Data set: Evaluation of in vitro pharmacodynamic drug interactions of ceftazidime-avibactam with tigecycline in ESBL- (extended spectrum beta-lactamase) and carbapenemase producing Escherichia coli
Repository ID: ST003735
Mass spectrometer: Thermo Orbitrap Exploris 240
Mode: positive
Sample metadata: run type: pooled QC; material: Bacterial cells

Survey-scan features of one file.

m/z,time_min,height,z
516.7442,8.37,5.9e5,-
305.1081,8.38,3.6e6,1
385.0488,8.38,1.3e6,1
324.8079,8.38,1.2e6,-
430.6963,8.38,1.1e6,-
363.0668,8.38,9.5e5,1
256.8206,8.38,9.4e5,-
440.7251,8.38,9.1e5,-
322.8109,8.38,8.9e5,-
382.7666,8.38,8.7e5,-
316.7762,8.38,8.5e5,-
254.8236,8.38,8.4e5,-
442.7222,8.38,7.4e5,-
508.7124,8.38,7.3e5,-
490.6519,8.38,6.1e5,-
452.7510,8.38,6.1e5,-
448.7570,8.38,6.0e5,-
252.1317,8.38,5.9e5,-
314.7791,8.40,1.3e6,-
432.6934,8.40,1.1e6,-
198.8620,8.40,9.5e5,-
196.8650,8.40,9.3e5,-
312.7821,8.40,7.7e5,-
118.0861,8.41,5.2e6,-
230.1497,8.41,3.4e6,-
72.0806,8.44,3.8e6,-
242.1498,8.44,8.8e5,1
164.9203,8.46,1.9e6,-
435.2711,8.46,9.1e5,1
263.0977,8.47,2.1e6,1
313.1244,8.47,1.3e6,1
247.1082,8.47,6.0e5,-
331.0850,8.49,7.1e5,-
352.1535,8.49,6.6e5,1
118.0861,8.51,7.0e6,-
320.1190,8.51,9.2e5,1
142.9384,8.51,8.7e5,-
261.0457,8.51,8.1e5,-
291.0925,8.51,7.6e5,-
401.1770,8.51,7.5e5,1
379.1950,8.52,2.1e6,1
276.1552,8.54,3.6e6,1
175.1076,8.54,2.9e6,-
298.1371,8.54,2.8e6,1
173.1283,8.54,9.7e5,1
501.2664,8.54,6.5e5,1
187.1076,8.55,1.6e6,-
201.1233,8.55,1.4e6,1
403.1756,8.55,1.2e6,1
194.1022,8.55,7.0e5,-
86.0963,8.57,6.7e6,-
117.0738,8.57,2.2e6,-
351.1661,8.57,7.8e5,-
120.0806,8.58,1.4e6,-
373.1481,8.58,6.3e5,-
289.0905,8.60,1.1e6,1
118.0861,8.61,7.4e6,-
86.0963,8.61,7.3e6,1
72.0807,8.61,5.9e6,-
221.0032,8.61,7.9e5,-
436.1801,8.61,7.6e5,1
241.1158,8.61,6.1e5,-
166.0861,8.63,6.7e6,-
317.1817,8.63,7.5e5,-
70.0650,8.64,7.3e6,1
317.1106,8.64,1.5e6,1
458.3335,8.64,1.2e6,1
197.1284,8.64,7.0e5,-
703.3374,8.64,6.5e5,1
457.2403,8.64,6.4e5,-
213.1232,8.64,6.0e5,-
188.1110,8.66,6.5e6,1
227.6548,8.66,6.1e5,-
277.1180,8.67,7.7e5,-
459.2558,8.69,1.3e6,1
291.1425,8.71,6.2e6,1
401.2869,8.71,4.6e6,1
269.1510,8.71,1.3e6,-
445.2291,8.71,8.1e5,-
189.1233,8.74,1.6e6,1
116.0690,8.74,1.3e6,-
237.0902,8.75,6.1e6,1
270.1578,8.75,2.5e6,1
110.0704,8.75,6.8e5,-
447.2446,8.75,6.6e5,1
72.0806,8.78,6.8e6,1
150.0582,8.78,4.7e6,-
364.1613,8.78,2.0e6,1
391.2371,8.78,6.7e5,1
276.1373,8.80,1.3e6,1
86.0599,8.81,9.9e5,-
268.1266,8.81,9.6e5,-
304.2996,8.81,8.3e5,-
346.1969,8.81,7.3e5,1
282.1421,8.81,6.9e5,-
150.0582,8.83,4.1e6,-
260.1603,8.83,3.5e6,1
366.1631,8.83,2.4e6,1
120.0806,8.83,1.8e6,-
431.2498,8.83,9.6e5,-
216.1341,8.83,9.3e5,-
145.0970,8.83,8.6e5,-
246.1445,8.83,8.6e5,-
424.2075,8.83,6.5e5,1
269.1106,8.84,1.8e6,1
415.1620,8.84,1.6e6,1
393.1801,8.86,3.6e6,1
275.2075,8.86,1.9e6,-
285.1667,8.86,1.4e6,-
197.0895,8.86,1.3e6,-
133.0316,8.86,9.5e5,-
233.1495,8.86,7.1e5,-
70.0650,8.88,6.4e6,-
414.1980,8.88,3.4e6,1
245.1376,8.88,8.0e5,-
553.8005,8.88,5.9e5,2
227.1001,8.89,3.1e6,1
159.1126,8.89,2.0e6,1
339.1661,8.89,1.8e6,1
289.1867,8.89,1.3e6,1
373.2806,8.89,1.3e6,1
182.0810,8.89,1.2e6,-
370.2082,8.89,1.2e6,1
291.0972,8.89,1.1e6,-
281.1129,8.89,9.4e5,-
541.3450,8.89,8.7e5,-
410.1919,8.89,8.5e5,-
558.2873,8.89,6.5e5,-
253.1181,8.91,5.3e6,1
348.1762,8.91,1.3e6,-
317.1816,8.91,1.1e6,-
272.1602,8.91,9.4e5,-
426.2454,8.91,7.4e5,-
115.0865,8.92,6.9e5,-
489.2551,8.94,3.9e6,1
521.2811,8.94,3.8e6,1
559.3805,8.94,3.2e6,1
488.2862,8.94,2.8e6,-
332.1814,8.94,2.7e6,-
511.2367,8.94,1.9e6,-
354.1632,8.94,1.4e6,-
543.2633,8.94,1.2e6,-
299.1000,8.94,1.0e6,-
94.0619,8.94,9.5e5,-
251.1407,8.95,4.1e6,1
122.0982,8.95,1.4e6,-
329.1817,8.95,6.9e5,-
305.1082,8.95,6.4e5,-
176.0916,8.97,1.6e6,-
250.1444,8.97,8.8e5,-
122.0766,8.98,4.5e6,-
122.0737,8.98,2.3e6,-
489.2896,8.98,8.0e5,-
158.1174,8.98,6.2e5,-
519.2291,9.00,1.4e6,-
261.0900,9.00,1.2e6,-
228.4180,9.00,1.2e6,-
539.2815,9.00,7.1e5,-
381.2470,9.01,6.7e6,1
74.0599,9.01,6.5e6,-
123.0779,9.01,5.8e6,-
228.4164,9.01,1.4e6,-
443.2244,9.01,1.4e6,-
465.2068,9.01,8.6e5,-
360.2621,9.01,8.3e5,-
341.1220,9.01,7.7e5,-
302.1820,9.01,7.7e5,-
521.2811,9.03,3.5e6,1
334.1395,9.03,1.7e6,-
87.0439,9.03,1.6e6,-
263.1484,9.03,1.1e6,-
263.1387,9.03,9.3e5,-
622.3282,9.03,8.0e5,-
543.2633,9.05,1.4e6,-
575.3026,9.06,1.4e6,-
226.1549,9.06,7.8e5,-
105.0676,9.06,6.2e5,-
385.2555,9.08,6.6e6,1
337.1479,9.08,2.1e6,-
336.1915,9.08,1.7e6,1
384.1739,9.08,1.5e6,-
386.1919,9.08,1.3e6,-
442.2294,9.08,1.1e6,-
164.0293,9.08,8.4e5,-
83.0603,9.08,7.3e5,-
84.0806,9.08,5.8e5,-
129.0656,9.09,7.3e6,-
344.1814,9.09,7.0e6,1
362.1920,9.09,6.5e6,1
308.1238,9.09,1.9e6,1
244.1291,9.09,1.3e6,-
421.2555,9.09,1.1e6,-
531.2766,9.09,1.0e6,-
70.0638,9.09,7.0e5,-
218.1153,9.11,6.2e5,-
144.0630,9.11,5.9e5,-
70.0650,9.12,6.0e6,-
184.0716,9.12,7.7e5,-
84.0443,9.12,6.3e5,-
712.3613,9.12,6.1e5,-
301.1504,9.14,2.5e6,1
414.1980,9.14,1.7e6,1
332.3309,9.14,1.5e6,-
473.2348,9.14,1.3e6,-
505.2321,9.14,9.9e5,-
304.2996,9.14,9.6e5,-
596.3032,9.14,8.6e5,-
148.0774,9.14,7.1e5,-
556.2716,9.14,6.5e5,-
364.1535,9.14,6.2e5,-
424.2075,9.15,2.4e6,1
217.1292,9.15,2.1e6,1
283.1397,9.15,1.5e6,-
359.1922,9.15,1.3e6,-
287.1034,9.15,9.3e5,-
134.0810,9.18,2.3e6,-
368.2289,9.18,1.9e6,1
176.1028,9.18,1.3e6,-
86.0599,9.18,1.1e6,-
267.1173,9.18,8.8e5,-
306.1657,9.18,8.4e5,1
98.0599,9.18,6.0e5,-
86.0963,9.20,7.7e6,1
521.2813,9.20,3.3e6,1
148.0603,9.20,8.1e5,-
543.2636,9.20,7.4e5,-
201.1232,9.20,6.4e5,-
167.0895,9.21,1.0e6,-
262.1413,9.21,7.6e5,-
237.0902,9.21,7.5e5,-
475.2395,9.23,3.6e6,1
322.1429,9.23,2.8e6,1
120.0807,9.23,1.7e6,-
159.0763,9.23,6.9e5,-
283.1287,9.25,4.7e6,1
357.1766,9.25,4.1e6,1
589.3660,9.26,2.6e6,1
334.1395,9.26,2.0e6,1
318.1657,9.28,1.8e6,1
349.1504,9.28,1.0e6,1
345.1879,9.28,9.8e5,-
146.0810,9.28,8.3e5,-
271.1512,9.28,7.1e5,-
502.3343,9.29,4.8e6,1
403.1756,9.29,2.9e6,1
239.1025,9.29,2.2e6,1
463.1854,9.29,7.2e5,-
487.2506,9.31,1.3e6,1
455.2245,9.31,6.4e5,1
388.1510,9.32,2.2e6,-
386.1919,9.32,1.6e6,1
460.3126,9.32,1.1e6,1
398.2395,9.32,1.1e6,1
383.2035,9.32,9.1e5,1
287.1170,9.32,7.6e5,-
118.0861,9.34,7.0e6,-
72.0806,9.34,4.4e6,-
332.1813,9.34,2.2e6,-
724.3726,9.34,8.3e5,1
166.0861,9.35,7.3e6,-
247.1287,9.38,5.9e6,-
182.0922,9.38,5.1e6,1
444.3177,9.38,1.6e6,1
581.2956,9.38,6.4e5,1
199.1076,9.40,1.8e6,1
249.0981,9.40,1.4e6,-
482.2352,9.40,7.4e5,1
86.0963,9.41,6.4e6,-
265.1294,9.41,2.5e6,1
386.2032,9.41,1.5e6,1
289.0905,9.41,8.8e5,1
74.0235,9.41,7.3e5,-
408.1853,9.41,6.4e5,-
685.3506,9.41,6.0e5,1
303.1449,9.43,1.1e6,-
456.3177,9.43,1.0e6,1
75.0262,9.43,6.5e5,-
287.1479,9.45,1.0e6,-
393.2494,9.46,3.8e6,1
487.2031,9.46,1.2e6,1
149.0266,9.46,9.0e5,-
476.2822,9.46,7.2e5,1
188.0351,9.46,6.6e5,-
70.0650,9.48,7.0e6,-
174.0953,9.48,5.2e6,1
279.1449,9.48,4.8e6,1
467.2609,9.48,1.2e6,-
122.0839,9.48,9.4e5,-
325.1504,9.48,9.0e5,-
345.1767,9.49,2.9e6,1
304.1501,9.49,1.8e6,1
198.1236,9.49,6.5e5,-
431.2134,9.51,1.8e6,1
487.2395,9.51,9.2e5,1
585.2869,9.51,5.8e5,-
440.2249,9.52,1.9e6,1
183.1127,9.52,1.3e6,-
269.1105,9.52,5.9e5,-
261.0902,9.54,5.4e6,1
475.2396,9.54,1.9e6,-
368.1927,9.54,1.0e6,1
222.0759,9.54,9.8e5,-
375.1695,9.54,6.5e5,1
102.0549,9.55,1.8e6,-
642.3082,9.55,1.0e6,1
365.1052,9.55,6.1e5,-
150.0582,9.57,4.6e6,-
449.2141,9.57,3.4e6,1
315.1773,9.57,7.6e5,-
122.0787,9.57,6.4e5,-
244.1291,9.58,4.9e6,1
72.0807,9.58,4.4e6,-
465.2011,9.58,4.0e6,1
558.2876,9.58,2.7e6,1
373.2556,9.58,2.4e6,1
189.1233,9.58,2.1e6,-
302.1820,9.58,1.7e6,1
180.0866,9.60,2.0e6,-
362.1920,9.60,1.2e6,1
506.2969,9.60,1.0e6,1
495.2559,9.60,9.8e5,1
459.2447,9.60,8.8e5,1
652.2929,9.60,7.3e5,1
276.1551,9.60,6.2e5,-
315.0677,9.60,5.8e5,-
736.3614,9.62,2.5e6,1
303.1297,9.62,9.3e5,-
543.2767,9.62,7.5e5,1
86.0963,9.63,6.3e6,1
265.0851,9.63,1.1e6,-
253.0931,9.63,6.1e5,-
90.0548,9.66,5.7e6,-
193.1318,9.66,2.5e6,-
721.3142,9.66,6.1e5,1
239.1026,9.68,2.5e6,1
488.2347,9.68,1.2e6,1
301.0826,9.68,1.0e6,-
390.1870,9.68,7.5e5,1
248.1322,9.68,6.4e5,-
293.1131,9.68,6.4e5,-
355.1975,9.69,2.5e6,1
416.2140,9.69,1.1e6,1
289.1504,9.69,1.1e6,-
76.0392,9.69,1.0e6,-
656.3240,9.69,9.5e5,-
536.2374,9.69,7.1e5,1
258.1518,9.71,5.9e5,-
318.1657,9.72,2.9e6,1
244.1655,9.72,2.0e6,1
259.1419,9.72,1.0e6,-
575.3028,9.72,8.3e5,1
501.3140,9.72,7.8e5,1
340.1870,9.74,1.7e6,1
241.1183,9.74,1.2e6,-
342.1658,9.74,6.6e5,-
120.0654,9.75,7.0e6,-
261.1443,9.75,5.9e6,1
267.1087,9.75,3.3e6,-
366.2135,9.75,2.1e6,-
217.1182,9.75,1.8e6,-
150.0582,9.77,3.9e6,-
328.1978,9.77,2.2e6,-
203.1138,9.77,1.9e6,-
553.8008,9.77,1.8e6,2
206.1022,9.77,1.2e6,-
430.1931,9.77,7.6e5,-
192.0865,9.77,6.2e5,-
560.3032,9.77,5.8e5,-
384.1764,9.77,5.7e5,-
331.1723,9.78,1.8e6,-
427.1821,9.78,9.3e5,-
404.1928,9.78,5.8e5,-
357.1880,9.80,2.5e6,1
311.1348,9.80,8.0e5,-
287.1712,9.82,4.1e6,-
511.2507,9.82,3.9e6,1
288.2028,9.82,3.6e6,1
203.1026,9.82,2.4e6,1
303.1661,9.82,1.9e6,1
536.3186,9.82,1.3e6,1
386.2528,9.82,1.0e6,-
301.1504,9.82,7.8e5,-
243.1450,9.82,7.6e5,-
853.4118,9.82,5.9e5,2
412.2187,9.82,5.8e5,-
86.0963,9.83,6.7e6,-
74.0599,9.83,2.2e6,-
304.1501,9.83,1.4e6,1
246.1448,9.85,2.4e6,1
617.3610,9.85,7.8e5,1
129.0657,9.85,6.2e5,-
465.2010,9.86,2.6e6,1
616.2928,9.86,1.7e6,1
626.3134,9.86,1.4e6,1
598.3188,9.86,1.2e6,-
486.2556,9.86,5.8e5,-
104.0705,9.88,6.4e6,-
334.1607,9.88,2.8e6,1
298.1871,9.88,1.9e6,1
274.1397,9.88,8.8e5,1
